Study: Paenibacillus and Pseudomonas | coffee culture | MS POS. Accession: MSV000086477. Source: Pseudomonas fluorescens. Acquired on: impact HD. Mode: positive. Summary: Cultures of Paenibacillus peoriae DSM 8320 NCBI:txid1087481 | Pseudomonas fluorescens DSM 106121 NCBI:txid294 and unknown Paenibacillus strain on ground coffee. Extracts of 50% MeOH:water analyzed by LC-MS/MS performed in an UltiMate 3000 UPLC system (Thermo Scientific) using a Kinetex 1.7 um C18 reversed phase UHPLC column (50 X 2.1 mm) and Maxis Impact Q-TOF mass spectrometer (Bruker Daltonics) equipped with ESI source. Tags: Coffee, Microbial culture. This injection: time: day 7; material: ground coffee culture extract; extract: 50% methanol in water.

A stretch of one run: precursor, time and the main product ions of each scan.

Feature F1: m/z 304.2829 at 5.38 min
91.0064 100
92.0111 8
134.9665 5
212.2097 93
213.2139 19
304.2836 69

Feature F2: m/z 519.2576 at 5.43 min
184.0431 2
186.9646 1
189.9418 1
195.0563 1
307.0881 2
363.1565 2
515.8080 1
517.3038 1
517.3649 32
519.2578 100

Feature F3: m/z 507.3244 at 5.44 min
118.9280 2
128.9164 2
134.9674 2
195.0586 17
196.0635 5
264.9341 2
320.2370 2
505.3517 2
507.3253 100

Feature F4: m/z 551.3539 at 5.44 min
128.9141 2
134.9648 2
188.0339 2
195.0586 26
222.9433 2
249.1229 2
304.9500 2
549.2858 2
551.3521 100

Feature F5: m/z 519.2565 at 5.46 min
128.9165 1
134.9649 2
160.9825 3
184.0395 3
186.9653 2
195.0584 3
363.1550 1
437.1957 2
517.3674 28
519.2577 100

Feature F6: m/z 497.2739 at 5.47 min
104.9489 4
120.9492 5
134.9654 6
160.0405 5
195.0580 22
196.0652 8
441.2094 22
442.2159 7
497.2740 100

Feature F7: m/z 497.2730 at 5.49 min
77.9180 3
120.9477 3
128.9118 4
134.9630 6
195.0577 15
441.2093 33
442.2132 10
494.1877 3
495.3226 3
497.2746 100

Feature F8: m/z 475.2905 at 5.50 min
104.9479 5
195.0583 11
251.0241 76
252.0304 12
307.0923 100
308.0985 23
363.1589 87
364.1611 21
419.2298 5
473.3373 23

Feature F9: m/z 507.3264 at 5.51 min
120.9447 3
134.9644 4
160.9842 5
195.0597 24
196.0614 8
504.3019 3
505.2748 3
505.3308 4
507.3236 100

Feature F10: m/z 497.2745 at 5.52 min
186.9638 1
195.0587 8
254.9638 1
364.1712 1
365.1701 2
385.1390 2
441.2090 28
442.2103 9
443.2185 2
497.2740 100

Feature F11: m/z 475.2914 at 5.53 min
195.0587 7
251.0243 100
252.0293 15
307.0912 97
308.0952 21
363.1596 94
364.1645 17
419.2234 6
420.2354 4
473.3381 13

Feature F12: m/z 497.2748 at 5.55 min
104.9447 2
107.9240 1
134.9637 4
195.0571 5
301.1291 2
311.1257 1
385.1434 2
441.2097 24
442.2166 6
497.2743 100

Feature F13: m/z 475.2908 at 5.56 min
195.0582 6
251.0238 100
252.0288 12
307.0918 89
308.0929 13
363.1598 83
364.1609 15
419.2232 7
420.2297 3
473.3380 26

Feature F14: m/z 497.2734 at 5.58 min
104.9474 8
132.9469 4
134.9645 8
160.9837 8
186.9625 5
195.0598 11
255.0473 5
441.2078 26
442.2079 15
497.2723 100

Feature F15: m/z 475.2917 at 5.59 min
134.9620 10
160.9821 6
195.0562 29
251.0251 79
252.0267 13
307.0930 100
308.0983 21
363.1622 83
364.1656 17
473.3429 16

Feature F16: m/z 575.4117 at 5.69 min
120.9526 3
134.9649 7
156.9524 4
160.9904 4
186.9626 3
195.0572 13
228.9572 3
377.2551 4
519.2648 3
575.4128 100

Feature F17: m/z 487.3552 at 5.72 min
134.9658 3
156.9532 3
160.0443 3
160.9857 11
175.0071 3
176.9770 2
194.0493 3
195.0583 18
485.0958 3
487.3546 100

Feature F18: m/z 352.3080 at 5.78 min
72.0296 6
90.0445 10
104.9478 100
107.9261 5
186.9656 30
195.0611 11
268.9763 5
286.8719 5
307.2465 22
352.3032 8

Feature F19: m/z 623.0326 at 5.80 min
351.9460 8
393.9587 11
415.9642 15
455.9805 10
475.9866 16
477.9851 25
540.0009 85
540.9996 9
558.0162 23
623.0331 100

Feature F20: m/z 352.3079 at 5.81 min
72.0267 8
90.0441 9
104.9482 100
107.9210 7
138.0273 11
186.9648 31
195.0583 15
307.2474 28
308.2462 5
352.3066 6

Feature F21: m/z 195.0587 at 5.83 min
83.0110 7
108.9954 4
110.0281 23
123.0020 13
138.0282 100
139.0320 5
195.0585 28

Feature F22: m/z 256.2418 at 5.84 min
86.0492 4
88.0277 9
100.0285 6
102.0453 9
104.9476 13
130.0847 5
174.9998 4
256.2430 100

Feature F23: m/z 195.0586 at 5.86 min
83.0109 8
108.9961 4
110.0279 23
123.0019 13
138.0283 100
139.0314 6
195.0588 27

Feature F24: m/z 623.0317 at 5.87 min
353.9384 10
393.9613 21
413.9702 9
455.9796 13
475.9856 21
477.9850 35
540.0017 95
541.0027 11
558.0101 26
623.0322 100

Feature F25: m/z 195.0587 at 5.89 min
83.0114 6
108.9956 4
110.0280 22
123.0017 12
138.0282 100
139.0305 6
195.0585 31

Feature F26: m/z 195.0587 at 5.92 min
83.0109 6
108.9963 3
110.0279 23
123.0019 13
138.0284 100
139.0316 5
195.0588 24

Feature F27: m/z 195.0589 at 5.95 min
68.9916 2
83.0110 6
108.9964 3
110.0284 22
123.0020 14
138.0284 100
139.0312 6
195.0589 28

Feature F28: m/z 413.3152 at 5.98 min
128.9131 7
134.9645 8
156.9563 5
184.8601 11
188.9362 4
195.0586 10
217.0465 5
413.3163 100

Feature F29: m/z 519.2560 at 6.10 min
104.9484 13
107.9236 3
128.9132 3
134.9654 4
184.8558 6
186.9690 8
195.0552 7
266.8775 3
517.3678 3
519.2582 100

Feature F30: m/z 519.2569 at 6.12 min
104.9488 3
128.9130 5
184.8581 13
186.9638 5
195.0632 8
246.9413 3
271.9524 4
517.3831 4
519.2582 100

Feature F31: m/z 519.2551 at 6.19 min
104.9493 3
120.9454 3
134.9667 3
140.0309 3
184.8572 15
186.9630 7
195.0601 7
200.8374 3
218.9973 3
519.2567 100

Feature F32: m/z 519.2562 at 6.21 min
104.9472 6
120.9438 3
163.0113 3
184.8585 12
185.8561 3
186.9664 6
195.0577 10
266.8703 5
322.9136 3
519.2571 100

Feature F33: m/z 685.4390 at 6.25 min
134.9647 9
184.8569 15
186.9629 6
195.0596 13
266.8736 7
346.7690 8
519.2549 23
520.2612 8
685.4365 100

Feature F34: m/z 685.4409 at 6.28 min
184.8591 18
195.0597 13
455.2477 5
519.2549 26
520.2571 13
521.2550 6
685.4349 100

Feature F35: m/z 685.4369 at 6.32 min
160.9995 5
184.8583 22
195.0574 16
316.1539 5
346.7729 7
519.2597 19
520.2623 8
682.4307 5
683.4345 5
685.4404 100

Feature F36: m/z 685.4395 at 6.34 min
184.8572 21
195.0599 17
284.7914 6
346.7726 9
354.7029 5
519.2546 23
520.2596 10
685.4370 100

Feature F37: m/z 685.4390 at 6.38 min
184.8564 19
195.0606 10
266.8693 7
284.8000 5
346.7710 8
399.0475 6
519.2580 19
521.2686 5
685.4377 100

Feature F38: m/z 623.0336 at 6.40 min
184.8575 15
393.9561 13
413.9675 15
415.9716 11
475.9868 20
477.9810 24
540.0026 76
541.0095 11
558.0201 22
623.0323 100

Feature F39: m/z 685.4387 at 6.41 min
134.9660 4
184.8584 12
185.8557 5
195.0576 6
200.8361 5
284.7945 5
346.7810 10
519.2529 18
520.2675 5
685.4357 100

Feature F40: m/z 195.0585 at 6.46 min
68.9915 2
83.0112 6
108.9961 5
110.0277 23
123.0020 12
138.0282 100
139.0312 5
195.0584 24

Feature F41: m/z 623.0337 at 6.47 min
184.8598 16
393.9597 17
413.9650 12
455.9814 14
475.9832 18
477.9838 38
540.0016 99
541.0107 12
558.0121 30
623.0328 100

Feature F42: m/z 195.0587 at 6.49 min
83.0110 6
108.9965 4
110.0278 22
123.0017 14
138.0283 100
139.0310 6
195.0586 26

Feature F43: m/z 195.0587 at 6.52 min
83.0108 6
108.9958 3
110.0278 23
123.0017 12
138.0282 100
139.0314 6
195.0585 32

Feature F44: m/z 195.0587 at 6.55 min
68.9917 2
83.0111 5
108.9956 3
110.0280 24
123.0018 13
138.0283 100
139.0303 6
195.0587 29

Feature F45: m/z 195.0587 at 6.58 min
83.0112 6
108.9962 4
110.0278 23
123.0023 14
138.0283 100
139.0312 5
195.0588 31

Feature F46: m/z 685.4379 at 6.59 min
184.8581 2
195.0569 3
243.0038 1
346.7781 3
497.2745 1
519.2581 10
520.2594 2
685.4396 100

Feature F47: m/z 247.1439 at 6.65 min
80.8987 11
82.8925 5
124.0462 100
125.0509 6
148.0511 8
165.0802 5
174.0598 5
184.8598 18
245.1051 8

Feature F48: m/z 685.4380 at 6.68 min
104.9460 2
184.8574 9
266.8744 2
269.8430 2
284.7923 2
285.7984 1
346.7800 2
519.2621 9
520.2611 3
685.4402 100

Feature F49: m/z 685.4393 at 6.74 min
184.8610 5
266.8699 2
284.7910 2
346.7744 3
519.2596 6
520.2594 2
685.4395 100

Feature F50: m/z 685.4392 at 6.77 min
162.8755 1
184.8593 3
195.0602 2
284.7967 1
295.1332 1
346.7778 2
421.1322 1
519.2572 9
520.2629 1
685.4390 100

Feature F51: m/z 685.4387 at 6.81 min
184.8567 5
195.0621 2
242.8185 2
266.8702 2
346.7744 3
421.1270 2
519.2590 6
520.2509 2
683.4244 1
685.4379 100

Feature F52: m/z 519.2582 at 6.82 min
104.9469 2
175.0001 2
184.8566 20
186.8555 3
195.0565 2
266.8754 2
361.1809 2
418.2468 2
517.3708 2
519.2556 100

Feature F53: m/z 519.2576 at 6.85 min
104.9464 2
134.9657 4
184.8571 14
195.0604 4
266.8709 4
296.8826 2
337.0925 3
346.7728 3
517.3593 3
519.2560 100

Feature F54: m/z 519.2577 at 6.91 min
107.9226 3
160.9830 2
162.8746 2
182.8604 2
184.8593 11
186.9634 2
196.9626 2
337.0937 2
517.3656 2
519.2578 100

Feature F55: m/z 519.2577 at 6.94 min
146.9659 2
184.8584 17
186.9634 3
237.0088 3
266.8712 2
268.9723 2
299.1021 2
379.1071 2
517.3726 3
519.2565 100

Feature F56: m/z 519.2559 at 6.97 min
104.9476 4
184.8586 15
186.9660 3
200.8368 2
399.0597 2
516.4492 2
517.2600 2
517.3059 2
517.3716 3
519.2576 100

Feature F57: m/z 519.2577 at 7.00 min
104.9494 2
134.9648 2
160.9862 2
182.8637 2
184.8589 11
185.8565 2
224.9878 2
516.4453 2
517.4464 3
519.2578 100

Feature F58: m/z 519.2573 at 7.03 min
104.9478 2
134.9676 2
184.8584 15
186.9651 4
195.0597 3
346.7736 4
516.4336 2
517.3799 2
517.4587 3
519.2567 100

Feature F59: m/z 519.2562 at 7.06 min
104.9456 3
134.9639 5
184.8592 11
185.8593 4
186.9626 3
193.0555 2
242.8230 3
296.8866 2
517.3745 2
519.2566 100

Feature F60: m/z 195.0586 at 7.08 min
68.9918 2
83.0117 6
108.9969 3
110.0279 26
123.0017 14
138.0284 100
139.0319 4
195.0580 32

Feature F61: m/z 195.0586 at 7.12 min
83.0107 6
108.9961 5
110.0279 23
123.0021 12
138.0281 100
139.0305 5
195.0586 26

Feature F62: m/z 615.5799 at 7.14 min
104.9489 6
120.9513 4
160.9816 4
184.8588 21
186.9645 10
195.0602 4
346.7788 6
366.8050 4
613.5524 5
615.5804 100

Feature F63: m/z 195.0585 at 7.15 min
83.0110 5
108.9956 3
110.0278 26
123.0020 14
138.0283 100
139.0311 6
195.0588 24

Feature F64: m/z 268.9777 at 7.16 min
100.0671 5
104.9482 100
184.8573 15
186.9630 12

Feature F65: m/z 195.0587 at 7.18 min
83.0113 5
108.9955 3
110.0278 22
123.0018 12
138.0282 100
139.0305 4
195.0582 25

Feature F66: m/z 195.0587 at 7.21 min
83.0105 7
108.9970 3
110.0275 24
123.0024 16
138.0283 100
139.0318 7
195.0587 30

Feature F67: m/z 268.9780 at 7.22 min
104.9474 100
107.9236 5
184.8585 16
186.9648 10

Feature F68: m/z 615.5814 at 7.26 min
134.9631 5
160.9830 5
184.8610 29
186.9692 7
226.8510 7
268.9777 7
346.7878 4
613.5169 5
613.5742 9
615.5806 100

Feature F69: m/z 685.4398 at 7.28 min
134.9618 1
184.8571 2
519.2570 5
520.2602 2
683.3254 1
685.4382 100

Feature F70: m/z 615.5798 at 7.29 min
104.9482 7
120.9461 4
134.9618 5
184.8576 13
186.9646 4
237.0091 4
266.8744 9
613.3359 4
613.5674 9
615.5815 100

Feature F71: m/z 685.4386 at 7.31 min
184.8565 1
346.7740 1
519.2568 4
520.2653 1
685.4380 100

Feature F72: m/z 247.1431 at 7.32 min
80.8991 7
104.9522 5
124.0464 100
125.0491 10
134.9636 5
148.0498 22
162.9646 15
165.0802 10
166.9754 8

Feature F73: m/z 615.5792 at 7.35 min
104.9479 5
120.9452 5
134.9644 6
184.8583 16
228.9610 4
284.7930 4
557.4996 5
613.4958 5
613.5680 11
615.5811 100

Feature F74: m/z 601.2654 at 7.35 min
120.9470 6
134.9634 11
176.0343 5
184.8581 22
346.7714 4
519.2575 100
520.2626 39
598.4610 5
599.4048 4
599.5003 7

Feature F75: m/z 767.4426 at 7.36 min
102.0830 6
104.9495 6
120.9476 6
175.0020 6
184.8562 5
186.9632 5
519.2694 8
685.4375 100
686.4431 64
687.4421 17

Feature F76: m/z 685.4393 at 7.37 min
184.8572 1
266.8727 1
519.2560 3
520.2582 1
685.4390 100

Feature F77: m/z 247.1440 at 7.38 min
104.9475 6
107.0195 7
124.0469 100
125.0490 12
148.0526 30
162.9658 7
167.9759 5
184.8602 17
245.0952 5

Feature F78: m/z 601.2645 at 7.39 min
104.9502 5
120.9466 6
134.9654 4
184.8580 7
186.9653 7
519.2592 100
520.2595 38
521.2640 12
599.4161 5
599.5470 4

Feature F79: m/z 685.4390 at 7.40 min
184.8588 1
519.2571 3
520.2557 1
685.4395 100

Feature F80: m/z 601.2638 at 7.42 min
104.9487 5
120.9469 5
175.0014 4
184.8591 6
519.2578 100
520.2608 36
521.2684 6
561.9148 4
599.4196 4
599.5495 4

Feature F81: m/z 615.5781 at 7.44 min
120.9475 3
160.9851 3
184.8577 6
186.9641 4
266.8799 2
346.7739 3
557.4943 3
613.5233 5
613.5631 8
615.5825 100

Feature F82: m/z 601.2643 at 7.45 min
120.9479 4
123.0016 5
156.9518 5
184.8585 9
186.9653 6
284.7950 5
519.2567 100
520.2604 42
599.4104 7
599.5346 7

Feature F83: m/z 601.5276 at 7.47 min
104.9464 4
134.9630 4
184.8560 11
284.7923 3
284.9719 3
519.2596 100
520.2607 27
543.8932 3
599.5106 6
601.5268 69

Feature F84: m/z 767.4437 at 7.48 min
100.0661 6
102.0833 3
104.9490 9
184.8573 5
186.9648 3
342.7582 4
519.2599 12
685.4387 100
686.4418 48
687.4465 12

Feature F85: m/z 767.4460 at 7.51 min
100.0675 4
102.0819 8
110.0175 4
160.9836 5
184.8576 6
519.2596 12
685.4371 100
686.4456 42
687.4471 14
765.4199 3

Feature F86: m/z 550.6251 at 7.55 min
104.9479 6
107.9228 6
120.9473 9
134.9642 11
184.8586 21
186.9657 5
195.0594 5
209.0464 5
346.7695 5
550.6268 100

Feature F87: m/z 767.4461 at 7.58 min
102.0825 5
110.0160 4
120.9465 3
134.9642 5
160.9849 5
184.8547 5
519.2631 8
685.4397 100
686.4420 41
687.4447 11

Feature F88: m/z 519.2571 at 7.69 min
104.9466 4
120.9478 3
134.9652 3
162.9632 3
175.0053 2
184.8611 11
186.9650 2
235.1073 2
517.3649 3
519.2574 100

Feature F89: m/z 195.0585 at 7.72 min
83.0113 6
108.9957 4
110.0288 21
123.0001 7
138.0282 100
139.0294 10
195.0583 30

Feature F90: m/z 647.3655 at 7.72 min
104.9500 1
134.9661 1
160.9836 1
184.8577 1
196.9622 1
228.9566 1
337.0884 1
608.4194 4
645.5527 1
647.3644 100

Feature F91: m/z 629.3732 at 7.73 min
104.9471 5
120.9454 5
184.8567 10
186.9616 9
253.1168 4
404.8994 4
519.2852 4
626.4969 4
627.5408 11
629.3734 100

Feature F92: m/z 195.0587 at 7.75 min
83.0103 4
108.9965 6
110.0283 20
123.0017 7
138.0290 100
139.0307 4
195.0585 37

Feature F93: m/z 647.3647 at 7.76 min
104.9474 3
107.9218 2
134.9638 3
184.8554 3
323.1412 2
337.0932 2
608.4205 14
609.4189 4
644.5532 2
647.3664 100

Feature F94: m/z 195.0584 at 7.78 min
80.9957 2
83.0108 6
108.9951 6
110.0275 24
111.0123 3
111.0309 3
123.0005 13
138.0284 100
139.0305 4
195.0579 32

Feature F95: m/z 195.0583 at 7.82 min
83.0101 7
98.0511 2
108.9951 4
110.0271 20
111.0094 2
123.0021 12
138.0281 100
139.0285 6
195.0581 33

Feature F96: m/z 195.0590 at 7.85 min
71.9293 3
83.0110 7
96.0339 2
108.0536 2
108.9954 2
110.0276 27
123.0019 14
138.0287 100
139.0305 5
195.0589 37

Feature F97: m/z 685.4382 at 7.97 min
519.2555 2
685.4376 100

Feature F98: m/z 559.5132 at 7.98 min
134.9635 6
137.0183 2
148.9852 2
160.9856 1
184.8581 3
519.2558 3
557.2928 2
557.4460 3
557.4875 2
559.5144 100

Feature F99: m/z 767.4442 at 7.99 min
100.0675 3
104.9467 4
110.0179 4
134.9668 3
162.9693 3
519.2602 9
685.4371 100
686.4402 46
687.4463 10
765.4240 3

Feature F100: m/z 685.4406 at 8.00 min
519.2583 2
685.4399 100

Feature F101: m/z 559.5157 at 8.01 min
120.9460 2
123.0002 3
134.9653 5
156.9564 3
181.0496 3
184.8594 6
186.9646 3
519.2545 3
557.4872 2
559.5153 100

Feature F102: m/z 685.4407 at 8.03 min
519.2601 2
685.4415 100

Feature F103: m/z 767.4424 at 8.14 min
100.0660 3
102.0828 3
104.9485 3
110.0143 3
156.9518 2
519.2515 3
685.4360 100
686.4406 41
687.4435 10
688.4476 3

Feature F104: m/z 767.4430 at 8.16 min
100.0661 4
102.0818 5
110.0159 5
519.2552 2
685.4368 100
686.4427 52
687.4419 12

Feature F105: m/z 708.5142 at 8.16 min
495.2605 67
496.2638 18
551.3256 91
552.3281 25
553.3360 11
607.3895 100
608.3959 47
609.3939 9
663.4537 65
664.4572 34

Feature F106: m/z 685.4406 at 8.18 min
685.4407 100

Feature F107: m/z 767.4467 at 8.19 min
100.0670 2
102.0832 3
110.0177 5
685.4407 100
686.4437 44
687.4484 11

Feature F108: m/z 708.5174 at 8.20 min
439.1971 11
495.2624 74
496.2646 23
551.3285 92
552.3314 30
607.3917 100
608.3978 44
609.3974 8
663.4584 75
664.4622 40

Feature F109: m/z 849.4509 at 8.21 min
104.9492 4
186.1201 2
186.9644 5
685.4395 100
686.4435 41
687.4459 11

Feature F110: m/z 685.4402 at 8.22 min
685.4401 100

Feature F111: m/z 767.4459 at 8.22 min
100.0667 4
102.0827 3
110.0170 4
685.4399 100
686.4425 45
687.4452 11

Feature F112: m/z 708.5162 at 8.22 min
439.1973 11
495.2622 75
496.2646 28
551.3265 100
552.3296 41
607.3906 99
608.3951 42
609.4019 8
663.4559 78
664.4586 35

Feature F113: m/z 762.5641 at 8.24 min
95.9988 6
98.0513 15
100.0668 54
101.0697 3
102.0831 7
685.4391 100
686.4426 23

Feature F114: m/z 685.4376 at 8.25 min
685.4376 100

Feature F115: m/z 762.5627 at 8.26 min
95.9984 6
97.0287 2
98.0505 13
100.0667 42
101.0695 4
102.0832 6
685.4359 100
686.4422 18

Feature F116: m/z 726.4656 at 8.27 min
685.4375 100
686.4410 46
687.4442 11

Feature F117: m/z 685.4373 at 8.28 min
685.4370 100

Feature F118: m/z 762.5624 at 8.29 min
95.9973 6
98.0504 13
100.0664 45
101.0698 3
102.0831 5
685.4371 100
686.4411 20
